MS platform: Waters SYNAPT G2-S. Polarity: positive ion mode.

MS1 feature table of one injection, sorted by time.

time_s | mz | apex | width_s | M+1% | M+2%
835 | 247.8928 | 1.4e3 | 65 | - | -
835 | 136.4628 | 1.1e3 | 33 | - | -
835 | 219.9275 | 9.0e2 | 20 | - | -
835 | 149.9556 | 8.9e2 | 33 | - | -
835 | 212.8823 | 8.3e2 | 20 | - | -
835 | 189.8652 | 7.4e2 | 41 | - | -
835 | 127.4579 | 5.1e2 | 28 | - | -
835 | 363.7869 | 4.9e2 | 23 | - | -
835 | 160.9495 | 4.9e2 | 40 | - | -
835 | 229.8842 | 4.5e2 | 36 | - | -
835 | 192.8917 | 4.4e2 | 28 | - | -
835 | 256.8880 | 4.2e2 | 41 | - | -
835 | 215.8673 | 3.8e2 | 17 | - | -
835 | 195.3905 | 3.1e2 | 15 | - | -
835 | 297.8759 | 2.8e2 | 25 | - | -
839 | 197.9116 | 1.4e3 | 33 | - | -
839 | 102.0138 | 1.3e3 | 40 | - | -
839 | 242.8909 | 1.3e3 | 23 | - | -
839 | 173.8701 | 1.2e3 | 37 | - | -
839 | 210.4084 | 1.1e3 | 25 | - | -
839 | 171.4198 | 1.0e3 | 25 | - | -
839 | 412.7620 | 9.2e2 | 65 | - | -
839 | 168.9175 | 7.5e2 | 20 | - | -
839 | 251.8976 | 7.4e2 | 20 | - | -
839 | 263.8680 | 6.0e2 | 32 | - | -
839 | 260.8882 | 6.0e2 | 37 | - | -
839 | 226.8957 | 5.7e2 | 28 | - | -
839 | 373.8128 | 5.2e2 | 52 | - | -
839 | 180.4245 | 5.1e2 | 28 | - | -
839 | 199.1798 | 4.6e2 | 56 | - | -
839 | 186.9570 | 4.5e2 | 20 | - | -
839 | 223.8713 | 4.2e2 | 33 | - | -
839 | 151.9451 | 3.8e2 | 20 | - | -
839 | 204.3974 | 3.6e2 | 28 | - | -
839 | 425.7874 | 3.2e2 | 23 | - | -
839 | 172.9233 | 2.9e2 | 48 | - | -
839 | 231.9598 | 2.9e2 | 53 | - | -
839 | 169.9543 | 2.7e2 | 23 | - | -
839 | 197.8970 | 2.7e2 | 43 | - | -
842 | 453.7849 | 1.4e3 | 28 | - | -
